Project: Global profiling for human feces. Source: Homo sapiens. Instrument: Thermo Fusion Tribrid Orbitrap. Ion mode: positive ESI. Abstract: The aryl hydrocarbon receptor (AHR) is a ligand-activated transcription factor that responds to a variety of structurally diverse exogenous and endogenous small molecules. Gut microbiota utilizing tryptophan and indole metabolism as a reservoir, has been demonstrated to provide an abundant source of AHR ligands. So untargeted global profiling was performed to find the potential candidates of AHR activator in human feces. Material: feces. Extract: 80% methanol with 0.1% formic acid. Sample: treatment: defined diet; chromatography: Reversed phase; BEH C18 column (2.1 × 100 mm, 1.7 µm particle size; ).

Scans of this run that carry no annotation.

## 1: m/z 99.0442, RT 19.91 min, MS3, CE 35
mass/charge | 55.0639 | 58.9254 | 59.1143 | 60.6393 | 60.7051 | 62.6759 | 67.1901 | 70.7600 | 83.9874 | 85.8657
I | 0.88 | 0.91 | 1.00 | 0.88 | 0.83 | 0.97 | 0.84 | 0.87 | 0.82 | 0.81

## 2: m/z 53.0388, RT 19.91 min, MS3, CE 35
mass/charge | 50.3520
I | 1.00

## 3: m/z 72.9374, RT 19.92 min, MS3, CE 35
mass/charge | 55.9348 | 57.0351 | 72.9373
I | 0.38 | 0.08 | 1.00

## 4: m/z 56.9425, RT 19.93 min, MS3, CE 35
mass/charge | 55.9346 | 56.5976 | 56.9424
I | 1.00 | 0.04 | 0.67

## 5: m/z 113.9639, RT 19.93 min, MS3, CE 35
mass/charge | 72.9373 | 94.7231
I | 1.00 | 0.12

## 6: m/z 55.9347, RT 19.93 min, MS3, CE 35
mass/charge | 52.7875 | 55.9346
I | 0.04 | 1.00

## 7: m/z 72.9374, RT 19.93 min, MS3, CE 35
mass/charge | 53.8943 | 55.9347 | 58.7266 | 72.9372
I | 0.04 | 0.47 | 0.04 | 1.00

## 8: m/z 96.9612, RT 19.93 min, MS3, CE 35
mass/charge | 55.9347 | 64.1563
I | 1.00 | 0.28

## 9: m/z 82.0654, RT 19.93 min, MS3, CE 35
mass/charge | 55.0545 | 67.0424 | 82.0652
I | 0.62 | 0.56 | 1.00

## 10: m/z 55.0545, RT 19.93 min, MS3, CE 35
mass/charge | 51.3431 | 52.8791 | 53.0738
I | 1.00 | 0.79 | 0.77

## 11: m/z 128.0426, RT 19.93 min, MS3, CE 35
mass/charge | 65.6406 | 70.3827 | 71.1618 | 85.1763 | 85.3272 | 128.0429
I | 0.27 | 0.24 | 0.25 | 0.22 | 0.23 | 1.00

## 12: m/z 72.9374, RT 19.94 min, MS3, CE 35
mass/charge | 55.9346 | 72.9373
I | 0.41 | 1.00

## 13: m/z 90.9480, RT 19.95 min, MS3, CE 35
mass/charge | 72.9372 | 75.4527
I | 1.00 | 0.11

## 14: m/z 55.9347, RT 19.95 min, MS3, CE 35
mass/charge | 52.8478 | 55.9350
I | 0.55 | 1.00

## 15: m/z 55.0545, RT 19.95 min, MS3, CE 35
mass/charge | 54.1672 | 54.8572 | 55.3585
I | 0.80 | 1.00 | 0.94

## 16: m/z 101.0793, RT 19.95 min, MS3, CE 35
mass/charge | 50.1204 | 59.9828 | 66.9519 | 73.3491 | 81.5031 | 87.3064 | 88.9360 | 90.7826 | 95.1240 | 101.0793
I | 0.53 | 0.51 | 0.54 | 0.54 | 0.51 | 0.60 | 0.60 | 0.60 | 0.54 | 1.00

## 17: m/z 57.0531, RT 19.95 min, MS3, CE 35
mass/charge | 50.5134 | 51.1439 | 51.6136 | 52.1631 | 53.2203 | 53.7907
I | 0.76 | 0.76 | 0.96 | 0.88 | 1.00 | 0.95

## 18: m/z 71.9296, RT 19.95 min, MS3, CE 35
mass/charge | 55.9348 | 64.8174 | 71.9296
I | 0.70 | 0.17 | 1.00

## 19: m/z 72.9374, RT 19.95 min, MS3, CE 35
mass/charge | 55.9349 | 72.9371
I | 0.78 | 1.00

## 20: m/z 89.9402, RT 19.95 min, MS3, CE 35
mass/charge | 54.5887 | 60.0974 | 71.9295 | 72.9373 | 86.4768
I | 0.22 | 0.22 | 0.64 | 1.00 | 0.21

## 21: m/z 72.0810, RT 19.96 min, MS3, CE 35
mass/charge | 55.0547 | 56.0499 | 57.0578 | 70.0653 | 72.0810
I | 0.16 | 0.16 | 0.20 | 0.22 | 1.00

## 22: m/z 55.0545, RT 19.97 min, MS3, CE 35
mass/charge | 51.7805 | 52.8501 | 53.4591
I | 0.75 | 1.00 | 0.69

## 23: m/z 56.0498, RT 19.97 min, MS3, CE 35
mass/charge | 51.6513 | 53.4470 | 53.8748 | 56.0499
I | 0.45 | 0.40 | 0.34 | 1.00

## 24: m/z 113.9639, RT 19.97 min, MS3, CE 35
mass/charge | 72.9374 | 78.2639 | 92.6865
I | 1.00 | 0.09 | 0.07

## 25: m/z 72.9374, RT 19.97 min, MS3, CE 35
mass/charge | 55.9347 | 66.4655 | 72.9377
I | 0.37 | 0.12 | 1.00

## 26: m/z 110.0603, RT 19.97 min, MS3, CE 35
mass/charge | 83.6967 | 86.7958 | 110.0608
I | 0.18 | 0.19 | 1.00

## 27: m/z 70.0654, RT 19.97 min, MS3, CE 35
mass/charge | 62.3142 | 67.9776 | 70.0653
I | 0.08 | 0.08 | 1.00

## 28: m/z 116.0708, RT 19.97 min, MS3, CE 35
mass/charge | 87.2526 | 112.5157
I | 0.98 | 1.00

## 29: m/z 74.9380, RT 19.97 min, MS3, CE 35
mass/charge | 51.4609 | 57.9351
I | 0.55 | 1.00

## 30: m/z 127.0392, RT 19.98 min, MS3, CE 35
mass/charge | 53.0389 | 55.0182 | 81.0332 | 109.0281 | 127.0390
I | 0.11 | 0.04 | 0.02 | 0.09 | 1.00

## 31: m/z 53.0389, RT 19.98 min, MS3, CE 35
mass/charge | 51.0236 | 53.0388
I | 0.87 | 1.00

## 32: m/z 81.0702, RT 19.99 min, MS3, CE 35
mass/charge | 50.7574 | 53.0389 | 76.7396 | 79.0545 | 81.0703
I | 0.28 | 1.00 | 0.26 | 0.52 | 0.47

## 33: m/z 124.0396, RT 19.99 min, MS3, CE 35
mass/charge | 53.0395 | 67.7977 | 78.0343 | 80.0497 | 96.0447 | 124.0393
I | 0.06 | 0.05 | 0.26 | 0.51 | 0.11 | 1.00

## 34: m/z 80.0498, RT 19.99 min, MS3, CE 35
mass/charge | 53.0388 | 54.7059 | 80.0496
I | 0.16 | 0.02 | 1.00

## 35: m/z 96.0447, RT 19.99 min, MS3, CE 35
mass/charge | 53.3276 | 68.0499 | 78.0340 | 96.0445
I | 0.04 | 0.10 | 0.18 | 1.00

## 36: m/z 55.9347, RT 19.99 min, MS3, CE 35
mass/charge | 55.8849 | 55.9348
I | 0.68 | 1.00

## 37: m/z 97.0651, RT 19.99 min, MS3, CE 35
mass/charge | 54.0072 | 66.4252 | 68.5028 | 68.7410 | 74.4489 | 78.7455 | 82.0772 | 82.0970 | 83.2464 | 94.6047
I | 0.70 | 0.78 | 0.78 | 0.70 | 1.00 | 0.75 | 0.84 | 0.83 | 0.74 | 0.82

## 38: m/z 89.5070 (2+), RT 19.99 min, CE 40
mass/charge | 55.9347 | 72.9374 | 87.0043 | 96.0096 | 99.9482 | 108.9586 | 113.9639 | 131.9745
I | 0.20 | 1.00 | 0.21 | 0.11 | 0.10 | 0.07 | 0.73 | 0.31

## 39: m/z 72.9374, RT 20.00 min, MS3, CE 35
mass/charge | 55.9346 | 64.3532 | 72.9373
I | 0.46 | 0.02 | 1.00

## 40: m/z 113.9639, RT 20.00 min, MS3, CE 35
mass/charge | 72.9373
I | 1.00

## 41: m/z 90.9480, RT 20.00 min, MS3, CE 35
mass/charge | 72.9373 | 84.4871 | 89.0617
I | 1.00 | 0.05 | 0.05

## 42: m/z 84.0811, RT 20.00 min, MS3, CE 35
mass/charge | 55.0544 | 56.0497 | 82.0655 | 84.0809
I | 0.06 | 0.50 | 0.08 | 1.00

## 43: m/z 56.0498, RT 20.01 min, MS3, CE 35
mass/charge | 53.4626
I | 1.00

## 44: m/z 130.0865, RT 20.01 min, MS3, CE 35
mass/charge | 95.4837 | 117.7323
I | 0.88 | 1.00

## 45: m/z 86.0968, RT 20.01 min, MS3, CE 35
mass/charge | 57.4755 | 68.2745 | 71.6332 | 73.7307 | 86.0966
I | 0.61 | 0.60 | 0.60 | 0.64 | 1.00
